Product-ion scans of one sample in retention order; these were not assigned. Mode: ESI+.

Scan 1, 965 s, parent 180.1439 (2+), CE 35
strong (>30%): 58.203 59.169 216.211 286.245 300.255 301.158
medium (5-30%): 60.239 150.704 201.207 202.207 217.241 287.200 288.378 302.266
weak (<5%): 129.718 210.261 218.240 244.224

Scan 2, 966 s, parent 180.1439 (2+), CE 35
strong (>30%): 58.158 59.191 216.125 286.199 300.235 301.231
medium (5-30%): 60.185 201.232 217.258 244.243 287.306 302.263
weak (<5%): 150.640 202.218 218.283 288.372

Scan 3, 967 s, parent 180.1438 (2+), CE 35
strong (>30%): 58.136 59.188 216.192 286.198 300.214 301.199
medium (5-30%): 60.247 201.233 202.256 217.150 287.298 288.303 302.251
weak (<5%): 126.232 129.729 150.542 151.306 163.043 210.313 218.294 244.219

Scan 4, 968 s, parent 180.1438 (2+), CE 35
strong (>30%): 58.172 59.162 216.215 286.189 300.239 301.167
medium (5-30%): 60.193 201.155 202.170 217.214 287.178 302.249
weak (<5%): 120.052 150.606 210.243 218.089 244.071 288.349

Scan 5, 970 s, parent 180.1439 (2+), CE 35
strong (>30%): 58.215 59.180 216.225 286.226 300.219 301.174
medium (5-30%): 60.170 150.920 163.077 201.233 202.174 217.192 287.249 302.255
weak (<5%): 139.940 161.072 210.339 218.326 244.188 288.222

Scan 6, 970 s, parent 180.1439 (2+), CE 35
strong (>30%): 58.158 59.177 216.226 286.246 300.260 301.194
medium (5-30%): 60.201 201.179 202.295 217.275 244.160 287.176 302.211
weak (<5%): 150.742 210.223 218.239 288.208 303.131

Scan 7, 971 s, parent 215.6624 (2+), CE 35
strong (>30%): 130.096 284.218
medium (5-30%): 127.078 207.176 225.123 359.258
weak (<5%): 72.233 186.205 413.335

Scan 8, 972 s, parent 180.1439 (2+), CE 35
strong (>30%): 58.171 59.180 216.200 286.265 300.304
medium (5-30%): 60.174 140.100 161.218 163.183 201.168 202.201 217.277 244.178 287.223 288.348 301.154 302.271
weak (<5%): 120.239 122.944 151.030 170.756 210.216

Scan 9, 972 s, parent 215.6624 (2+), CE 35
strong (>30%): 130.086 207.188 284.165
medium (5-30%): 127.099 186.115 225.204 359.273
weak (<5%): 72.150 413.331

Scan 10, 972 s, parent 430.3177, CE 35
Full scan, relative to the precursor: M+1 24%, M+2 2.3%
strong (>30%): 314.301 342.198 371.235
medium (5-30%): 130.118 185.109 242.274 255.012 283.091 284.130 285.243 301.267 313.671 354.240
weak (<5%): 199.179 225.254 257.260 275.270 300.139 326.080 327.328 343.320 353.425

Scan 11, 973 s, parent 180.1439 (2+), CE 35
strong (>30%): 58.222 59.226 216.187 286.204 300.243 301.204
medium (5-30%): 60.197 201.138 202.198 217.209 244.168 287.272 302.225
weak (<5%): 150.802 210.254 218.241 288.336

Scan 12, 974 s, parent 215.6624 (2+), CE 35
strong (>30%): 130.122 284.209
medium (5-30%): 127.137 131.153 186.307 207.313 225.116 285.167 359.322
weak (<5%): 72.248 173.072 226.115

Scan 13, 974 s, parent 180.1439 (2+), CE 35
strong (>30%): 58.152 59.164 216.223 286.219 300.193 301.249
medium (5-30%): 60.190 201.229 217.180 287.237 302.333
weak (<5%): 120.206 141.843 150.780 163.186 202.307 210.234 244.199 288.274

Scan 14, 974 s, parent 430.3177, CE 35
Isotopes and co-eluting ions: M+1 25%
strong (>30%): 314.160 342.130 371.200
medium (5-30%): 130.071 242.274 255.100 283.084 284.212 285.285 301.269 343.229 354.281
weak (<5%): 159.203 185.179 225.104 238.115 257.113 275.271 300.036 326.099 327.255 353.293

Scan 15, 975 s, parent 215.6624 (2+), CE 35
strong (>30%): 130.127 284.197
medium (5-30%): 127.196 131.220 186.215 207.144 207.799 225.094 285.181 359.259
weak (<5%): 173.251 413.286

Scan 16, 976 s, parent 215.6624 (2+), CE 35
strong (>30%): 130.095 284.217
medium (5-30%): 127.164 131.183 186.287 207.230 207.887 225.109 285.154 359.306
weak (<5%): 72.225 171.600 197.132 226.126

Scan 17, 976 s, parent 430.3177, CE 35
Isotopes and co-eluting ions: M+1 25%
strong (>30%): 314.205 342.179 371.215
medium (5-30%): 242.260 255.108 283.033 284.182 285.273 301.216 343.239 354.239
weak (<5%): 155.128 185.193 199.065 225.254 275.264 300.104 326.068 327.230 353.236

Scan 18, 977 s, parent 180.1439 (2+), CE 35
strong (>30%): 58.154 59.156 216.166 286.206 300.303
medium (5-30%): 60.193 201.178 202.312 217.286 272.284 287.329 301.227 302.299
weak (<5%): 72.230 120.097 150.610 162.207 163.227 210.292 244.260 288.167

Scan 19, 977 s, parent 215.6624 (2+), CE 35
strong (>30%): 130.146 207.281 284.141
medium (5-30%): 127.164 131.142 225.124 285.180 359.253
weak (<5%): 186.211

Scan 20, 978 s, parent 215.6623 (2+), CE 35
strong (>30%): 130.097 284.202
medium (5-30%): 127.184 131.164 186.273 197.124 207.276 225.136 285.237 359.341
weak (<5%): 171.663 173.157 226.232

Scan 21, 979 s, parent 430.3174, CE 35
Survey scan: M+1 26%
strong (>30%): 255.141 314.152 342.156 371.190
medium (5-30%): 130.084 242.230 283.087 284.187 285.253 301.247 354.197
weak (<5%): 155.112 159.168 185.067 188.180 225.199 257.258 275.305 300.121 326.163 343.379 353.371

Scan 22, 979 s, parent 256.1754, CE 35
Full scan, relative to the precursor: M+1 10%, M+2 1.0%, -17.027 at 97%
strong (>30%): 239.080

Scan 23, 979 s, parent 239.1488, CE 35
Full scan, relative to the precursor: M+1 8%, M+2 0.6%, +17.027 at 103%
strong (>30%): 89.119 133.115
medium (5-30%): 151.139 177.010 195.117 221.057

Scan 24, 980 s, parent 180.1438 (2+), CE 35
strong (>30%): 58.165 59.178 216.161 286.188 300.225 301.230
medium (5-30%): 60.172 163.183 201.180 202.248 217.201 272.217 273.203 287.242 302.181
weak (<5%): 120.189 150.632 162.045 210.128 218.220 244.172 288.224

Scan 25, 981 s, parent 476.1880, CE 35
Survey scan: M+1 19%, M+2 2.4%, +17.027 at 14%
strong (>30%): 329.000
medium (5-30%): 291.069 327.148
weak (<5%): 148.108 301.109 330.093 345.167 458.153

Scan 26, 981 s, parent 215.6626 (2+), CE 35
strong (>30%): 130.101 207.160 284.164
medium (5-30%): 186.139 225.117 359.317
weak (<5%): 72.140 127.207 173.222 177.640 197.165 241.293 413.348

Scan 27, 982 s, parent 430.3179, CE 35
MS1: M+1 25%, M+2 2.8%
strong (>30%): 255.068 314.203 342.123 371.238
medium (5-30%): 130.123 225.137 242.227 283.061 300.041 354.291
weak (<5%): 159.164 226.195 238.218 284.201 285.186 301.151 343.346 353.270

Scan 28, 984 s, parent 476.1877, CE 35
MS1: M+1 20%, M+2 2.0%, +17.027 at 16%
strong (>30%): 328.985
medium (5-30%): 291.106 327.157
weak (<5%): 148.172 301.061 330.078 345.128 456.116 457.432 458.152

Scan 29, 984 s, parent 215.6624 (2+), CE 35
strong (>30%): 130.104 207.184 284.202
medium (5-30%): 186.174 225.128 359.295
weak (<5%): 127.150 173.216 197.165 413.411

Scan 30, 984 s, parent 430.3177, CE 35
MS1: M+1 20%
strong (>30%): 255.204 314.174 342.147 371.270
medium (5-30%): 225.185 226.196 242.122 283.128 354.279
weak (<5%): 238.229 284.031 285.226 300.179 301.338 343.276 353.243 411.812 421.329

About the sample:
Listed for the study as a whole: Physcomitrium patens, blank sample
MS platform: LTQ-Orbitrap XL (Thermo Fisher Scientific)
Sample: strain: Gransden; treatment: control; tissue: gametophore; organism: Physcomitrium patens
Title: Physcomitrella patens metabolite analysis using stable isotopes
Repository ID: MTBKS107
